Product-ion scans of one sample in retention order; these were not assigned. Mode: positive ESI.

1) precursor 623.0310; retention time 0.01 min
strong (above 20% of base peak): 477.986 540.004 558.016 623.031
weak (below 20%): 125.993 247.932 269.935 289.943 331.952 351.956 352.940 353.958 371.966 373.969 393.969 395.963 413.972 415.972 455.984 475.994 541.009 559.010

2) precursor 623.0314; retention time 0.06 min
strong (above 20% of base peak): 393.971 455.986 475.994 477.989 540.006 558.015 623.031
weak (below 20%): 125.996 267.939 269.936 287.945 291.938 331.951 349.960 353.957 373.964 413.977 414.980 415.970 478.991 495.998 541.009

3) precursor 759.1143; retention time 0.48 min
strong (above 20% of base peak): 138.091 622.029
weak (below 20%): 46.069 121.065 122.069 139.094 368.045 540.006 557.037 567.501 623.033 623.117 696.064

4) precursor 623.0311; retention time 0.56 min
strong (above 20% of base peak): 393.971 477.989 540.007 558.016 623.032
weak (below 20%): 267.941 269.932 289.946 309.953 331.950 349.963 351.960 391.974 395.966 413.982 415.970 455.990 457.983 475.994 493.994 541.013 559.023

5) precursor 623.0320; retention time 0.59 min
strong (above 20% of base peak): 331.954 351.960 393.971 415.976 455.989 475.993 477.991 540.006 558.014 623.034
weak (below 20%): 125.991 186.967 289.945 292.002 333.955 353.961 413.976 457.977 478.984 495.993 541.003 542.006

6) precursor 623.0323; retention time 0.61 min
strong (above 20% of base peak): 455.985 477.989 540.006 558.016 623.031
weak (below 20%): 241.944 287.940 292.925 331.953 349.967 353.951 391.971 393.969 413.974 415.970 433.978 457.983 463.546 475.994 541.010 559.024 602.009

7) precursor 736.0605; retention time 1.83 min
strong (above 20% of base peak): 644.005 645.020
weak (below 20%): 115.036 150.021 181.083 324.885 327.732 344.890 355.780 438.976 452.933 510.741 532.904 539.310 560.905 572.818 604.707 604.756 611.015 623.048 646.018 648.443

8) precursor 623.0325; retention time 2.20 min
strong (above 20% of base peak): 393.971 413.977 415.972 475.993 477.988 540.006 541.009 558.015 623.031
weak (below 20%): 105.986 243.940 247.930 248.912 248.980 290.926 349.965 351.958 353.956 354.937 455.985 478.999 479.992

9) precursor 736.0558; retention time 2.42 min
strong (above 20% of base peak): 115.036 644.006
weak (below 20%): 300.157 380.111 404.892 421.217 422.797 478.863 490.830 492.337 524.074 550.539 550.712 558.802 562.035 609.036 641.823 644.107 645.056 646.010 664.932 683.809

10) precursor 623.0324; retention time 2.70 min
strong (above 20% of base peak): 393.968 413.974 455.988 477.991 540.005 558.017 623.031
weak (below 20%): 136.062 168.004 248.980 289.942 331.950 351.961 353.941 373.960 394.966 415.971 416.965 475.992 493.993 541.011 602.020

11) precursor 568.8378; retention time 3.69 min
strong (above 20% of base peak): 213.087 226.117 230.113 231.118 329.180 338.131
weak (below 20%): 167.119 170.123 181.174 182.076 189.096 212.102 261.125 268.166 297.226 309.968 328.219 397.260 401.236 468.246 552.286 553.342

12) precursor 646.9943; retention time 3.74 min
strong (above 20% of base peak): 136.074 226.119 428.219 644.007 645.011
weak (below 20%): 185.171 198.030 212.148 256.122 361.045 411.313 420.230 434.220 444.826 465.010 468.876 548.029 556.906 564.805 569.369 606.067 616.821

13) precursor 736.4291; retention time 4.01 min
strong (above 20% of base peak): 115.037 213.122 644.011
weak (below 20%): 101.071 112.052 138.099 188.110 214.122 284.159 284.987 330.159 331.211 348.666 373.168 391.194 453.243 489.132 536.936 644.094 645.014 645.228 660.961

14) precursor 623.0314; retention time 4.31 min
strong (above 20% of base peak): 393.971 415.974 457.990 477.987 540.006 558.013 623.034
weak (below 20%): 188.006 292.924 331.953 333.945 351.961 353.956 373.956 373.981 411.974 413.980 414.961 456.979 475.994 520.005 559.009

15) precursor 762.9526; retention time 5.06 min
strong (above 20% of base peak): 171.113 432.974 576.858 578.876 580.860 594.867 596.870 597.883 612.884 613.889 614.883 616.879 617.881 659.459 668.907 669.913 670.911 671.913 672.911
weak (below 20%): 184.074 275.124 584.876

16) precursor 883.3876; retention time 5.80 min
strong (above 20% of base peak): 453.188 454.188
weak (below 20%): 133.060 168.037 218.266 223.050 263.201 280.981 297.131 406.069 419.102 429.255 437.785 453.094 454.258 455.204 456.205 643.094 675.017 708.047 711.956 787.942

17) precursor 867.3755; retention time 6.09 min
strong (above 20% of base peak): 453.167 454.169
weak (below 20%): 337.747 395.998 418.826 432.218 437.196 439.200 443.469 452.193 453.086 453.238 455.173 456.165 510.310

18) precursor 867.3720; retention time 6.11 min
strong (above 20% of base peak): 453.166 454.173
weak (below 20%): 437.191 450.040 455.167 513.021

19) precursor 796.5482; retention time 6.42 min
strong (above 20% of base peak): 227.178 228.976 292.156 460.751 467.225 483.267 570.204 575.123 599.941 648.995 700.982 701.688 705.040 726.574 742.180 752.009 754.928 782.450 792.116 792.579 795.045 796.544

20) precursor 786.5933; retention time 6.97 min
strong (above 20% of base peak): 184.072
weak (below 20%): 97.133 99.860 121.103 125.002 141.098 185.084 187.116 233.182 358.955 420.059 422.131 455.242 456.171 533.133 603.534 605.565 651.352 675.637 689.641 784.609 786.592

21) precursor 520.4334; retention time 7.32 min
strong (above 20% of base peak): 242.282
weak (below 20%): 98.011 125.000 184.077 202.116 212.986 231.041 233.015 242.052 243.290 245.108 253.194 284.041 295.112 302.144 316.087 391.056 397.090 443.347 465.224 485.358 505.305

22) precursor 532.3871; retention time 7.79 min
strong (above 20% of base peak): 104.105 123.115 142.947 184.078 195.010 213.093 221.118 233.066 262.135 284.085 291.195 293.111 311.254 326.977 343.190 349.241 358.206 394.342 429.235 472.257 473.260 532.386

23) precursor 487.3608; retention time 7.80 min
strong (above 20% of base peak): 487.360
weak (below 20%): 107.086 109.103 151.050 164.931 191.140 239.930 240.913 241.117 252.025 259.170 270.060 282.950 294.894 298.122 318.854 325.910 343.106 369.028 377.697 462.729 469.213

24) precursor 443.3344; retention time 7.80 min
strong (above 20% of base peak): 443.332
weak (below 20%): 102.095 125.002 131.082 136.912 141.079 182.095 230.045 237.182 258.140 260.907 283.260 284.263 300.288 340.322 341.320 343.227 362.312 377.875 378.316 379.845 388.870

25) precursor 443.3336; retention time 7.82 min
strong (above 20% of base peak): 443.334
weak (below 20%): 102.095 123.113 125.000 133.104 182.098 184.126 204.062 207.988 226.941 235.199 242.065 242.285 248.964 283.267 284.261 285.265 340.321 341.190 368.322 385.229 441.479

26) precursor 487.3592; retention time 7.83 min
strong (above 20% of base peak): 487.364
weak (below 20%): 57.083 77.038 109.111 125.040 156.077 170.936 211.056 234.115 256.230 266.001 266.930 294.136 299.138 349.230 349.260 351.183 359.099 367.099 395.160 409.139 420.451

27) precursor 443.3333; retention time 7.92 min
strong (above 20% of base peak): 443.332
weak (below 20%): 81.071 111.082 149.046 172.052 185.117 187.111 242.000 256.170 279.148 282.228 283.298 284.265 300.253 313.017 324.215 328.196 340.318 341.322 342.333 374.778 399.240

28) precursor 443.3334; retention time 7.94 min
strong (above 20% of base peak): 443.335
weak (below 20%): 80.946 108.079 118.069 146.059 178.131 184.075 186.149 202.178 203.115 227.106 248.027 255.102 283.258 295.197 330.256 337.108 387.750 388.172 409.099 424.270 425.360

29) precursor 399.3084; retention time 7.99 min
strong (above 20% of base peak): 399.307
weak (below 20%): 81.067 149.136 173.129 184.072 208.080 242.786 264.263 269.870 308.948 321.155 337.200 352.302 365.383 368.326 382.402

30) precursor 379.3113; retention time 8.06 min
strong (above 20% of base peak): 379.312
weak (below 20%): 87.042 111.034 123.078 129.048 145.052 147.123 151.099 182.085 182.958 183.092 183.213 184.072 256.107 258.179 264.265 265.273 288.859 343.213

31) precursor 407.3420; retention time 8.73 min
strong (above 20% of base peak): 184.073 264.271 407.342
weak (below 20%): 86.095 95.087 124.998 149.131 157.082 185.071 186.076 194.181 202.113 213.143 239.053 250.220 260.079 262.276 265.270 336.320 349.345 358.203 368.375

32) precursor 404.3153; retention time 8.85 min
strong (above 20% of base peak): 95.078 102.089 120.080 125.000 135.113 136.074 139.037 166.087 168.079 182.087 184.075 195.099 264.275 283.261 345.333
weak (below 20%): 132.048 146.030 265.269 266.995 287.182 345.123

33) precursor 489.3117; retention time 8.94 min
strong (above 20% of base peak): 489.310
weak (below 20%): 103.061 125.069 188.066 212.134 214.061 229.126 233.209 235.138 245.996 249.115 253.267 277.218 292.808 319.227 322.881 364.194 369.338 390.298 423.141 432.358 487.352

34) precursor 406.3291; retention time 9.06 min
strong (above 20% of base peak): 86.099 123.116 124.999 135.035 149.107 153.040 182.085 184.073 185.074 194.092 204.136 225.014 264.266 264.305 265.273 332.275 339.221 359.170 360.322 361.325 385.319 404.352

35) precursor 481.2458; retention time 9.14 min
strong (above 20% of base peak): 481.245
weak (below 20%): 98.980 126.089 134.027 152.068 216.183 217.163 226.211 235.049 261.038 275.080 276.163 291.252 293.080 326.282 348.142 370.986 406.305 425.177 425.186 426.196 471.303

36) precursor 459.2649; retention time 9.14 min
strong (above 20% of base peak): 291.075 347.140 403.208
weak (below 20%): 126.985 129.145 147.113 179.066 197.036 215.045 271.122 292.079 314.182 325.282 345.270 346.823 347.189 348.137 349.159 395.734 404.217 439.309 459.271

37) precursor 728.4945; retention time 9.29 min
strong (above 20% of base peak): 184.074
weak (below 20%): 117.090 125.004 137.825 144.096 185.076 186.126 195.007 215.152 232.133 233.181 276.206 291.217 330.246 429.285 587.465 589.516 589.556 591.535 685.435 725.499 726.513

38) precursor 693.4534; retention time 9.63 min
strong (above 20% of base peak): 184.074 211.094 409.252 505.351 691.512 693.454
weak (below 20%): 99.081 115.039 166.056 181.085 223.097 227.128 237.105 286.179 382.254 383.335 437.205 488.459 505.448 518.496 551.504 634.116

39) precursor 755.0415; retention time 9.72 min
strong (above 20% of base peak): 184.073 215.142
weak (below 20%): 99.079 117.089 125.004 147.118 157.107 175.138 186.121 192.142 223.130 244.164 256.205 291.220 291.283 328.758 510.507 551.400 563.515 697.473 753.433 753.528

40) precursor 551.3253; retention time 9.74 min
strong (above 20% of base peak): 264.269 551.326
weak (below 20%): 99.081 110.064 117.097 123.056 129.068 132.098 165.161 169.098 203.174 227.201 265.275 278.279 282.273 298.348 322.121 401.300 425.228 449.298 508.281 549.390

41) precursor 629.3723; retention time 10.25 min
strong (above 20% of base peak): 629.371
weak (below 20%): 87.048 117.088 123.120 136.118 167.101 172.112 194.996 237.124 264.263 394.247 425.405 429.255 458.182 485.345 571.401 584.485 611.497 612.603 626.317 627.537 627.612

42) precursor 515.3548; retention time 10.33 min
strong (above 20% of base peak): 251.044 307.109 308.108 363.171 364.176 515.350
weak (below 20%): 111.120 147.117 226.145 244.129 252.048 256.268 256.291 291.090 309.125 347.145 348.131 365.170 380.817 419.229 420.253 475.290

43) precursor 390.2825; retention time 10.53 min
strong (above 20% of base peak): 388.195 390.280
weak (below 20%): 96.063 97.012 111.044 149.024 165.026 165.051 168.027 181.083 195.088 276.190 288.737 319.326 322.269 323.260 342.197 375.391 388.247 388.410

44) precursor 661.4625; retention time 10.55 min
strong (above 20% of base peak): 264.269 292.305 523.474 661.464
weak (below 20%): 124.086 280.301 327.283 348.280 426.771 438.235 519.438 524.480 537.539 551.338 563.493 585.409 591.475 607.405 608.389 646.646 659.356 659.457

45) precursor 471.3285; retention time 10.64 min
strong (above 20% of base peak): 217.132 218.199 471.328
weak (below 20%): 120.067 127.075 190.907 196.978 201.820 234.176 249.055 285.259 294.218 305.061 341.322 424.379 425.291 426.365 429.281 460.240 469.153 469.325 469.377

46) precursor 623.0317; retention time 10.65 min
strong (above 20% of base peak): 264.268 477.991 540.003 623.034
weak (below 20%): 101.027 111.120 125.991 130.046 199.148 252.266 270.014 282.285 289.941 331.952 351.958 394.982 478.980 541.013 558.014 582.987 585.476 619.359

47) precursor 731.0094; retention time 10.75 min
strong (above 20% of base peak): 99.083 157.124 184.072 185.074 203.129 206.140 428.259 591.532 592.528 592.579 727.467
weak (below 20%): 100.084 177.119 264.182 371.238 429.284 503.288 575.509 659.469 671.561 673.633 729.479

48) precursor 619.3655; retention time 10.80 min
strong (above 20% of base peak): 131.038 247.214 264.269 264.312 265.250 291.216 352.310 393.167 395.970 418.013 451.290 489.251 509.695 535.404 540.021 605.622 616.971 617.330 617.514 619.365
weak (below 20%): 415.250 527.289

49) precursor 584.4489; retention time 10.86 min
strong (above 20% of base peak): 97.063 109.098 119.088 123.114 124.115 177.068 186.127 218.146 229.210 242.141 274.166 279.281 298.289 299.309 300.198 311.295 312.299 338.254 384.351 582.582 582.866 584.449

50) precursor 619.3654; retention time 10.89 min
strong (above 20% of base peak): 553.398 616.578 617.404 619.367
weak (below 20%): 105.000 156.137 196.866 208.232 229.979 236.986 249.086 249.143 255.273 264.268 265.264 282.281 317.237 333.199 488.288 545.625 584.427 604.547

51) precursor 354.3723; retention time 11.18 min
strong (above 20% of base peak): 354.372
weak (below 20%): 79.054 88.075 100.079 102.091 111.082 168.004 174.053 184.070 200.199 213.134 219.051 235.169 264.276 288.164 290.961 296.302 311.359 312.870 352.362

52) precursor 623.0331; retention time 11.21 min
strong (above 20% of base peak): 264.269 265.279 295.150 331.948 392.966 417.026 455.992 475.991 477.991 497.273 540.005 558.010 618.240 619.375 620.376 621.421 623.033
weak (below 20%): 173.137 257.869 334.948 454.289 456.244

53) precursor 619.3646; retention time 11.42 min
strong (above 20% of base peak): 125.991 264.270 289.938 343.795 450.998 484.965 540.006 617.464 619.368
weak (below 20%): 204.978 262.254 308.343 354.930 372.945 393.962 413.202 457.969 475.991 477.992 539.330 549.361 573.447

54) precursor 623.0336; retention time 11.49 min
strong (above 20% of base peak): 125.991 204.980 262.254 331.965 341.318 352.011 415.955 457.982 478.983 495.257 496.265 497.273 512.004 540.009 541.013 551.273 551.325 558.020 619.374 620.371 620.575 623.026

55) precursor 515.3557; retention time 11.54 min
strong (above 20% of base peak): 515.355
weak (below 20%): 92.082 120.080 147.116 148.937 242.275 265.781 283.271 286.277 291.225 295.082 298.070 336.798 354.810 396.358 422.278 431.226 433.007 446.723 512.422 512.516 513.523

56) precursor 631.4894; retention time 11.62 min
strong (above 20% of base peak): 262.247 319.231 629.365 631.487
weak (below 20%): 124.070 130.086 134.094 147.144 218.920 241.138 272.161 290.154 307.129 317.209 375.209 395.361 550.385 575.495 587.810 622.021 623.023 629.943

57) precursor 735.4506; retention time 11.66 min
strong (above 20% of base peak): 184.074 735.453
weak (below 20%): 115.075 131.034 132.103 140.181 155.110 185.074 239.105 239.231 298.925 453.263 569.293 573.584 576.500 577.580 590.421 591.546 592.606 597.479 620.530 670.619

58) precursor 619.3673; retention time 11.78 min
strong (above 20% of base peak): 415.988 476.001 477.988 540.018 558.005 617.569 617.586 619.366
weak (below 20%): 109.109 168.004 175.133 238.955 264.273 272.972 285.259 309.927 320.305 321.245 338.336 442.298 573.371 598.030

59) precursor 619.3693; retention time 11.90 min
strong (above 20% of base peak): 111.047 168.982 271.968 353.950 371.967 411.015 477.986 540.004 558.017 619.362
weak (below 20%): 95.087 153.045 247.934 264.266 270.979 309.336 331.946 337.072 373.955 415.972 452.807 616.651

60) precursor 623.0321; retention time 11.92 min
strong (above 20% of base peak): 106.977 290.927 313.277 331.948 350.949 353.936 361.162 387.225 413.970 447.295 475.992 478.981 494.020 540.010 540.092 558.024 569.369 574.346 592.384 619.358 620.371 623.032

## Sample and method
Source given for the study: Homo sapiens
Mass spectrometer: maXis
Preparation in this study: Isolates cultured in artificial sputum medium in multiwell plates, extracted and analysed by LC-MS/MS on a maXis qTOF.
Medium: artificial sputum medium
Material: culture
Study: CF Strains ASM Media
Tags: Cystic Fibrosis, isolates, pathogen
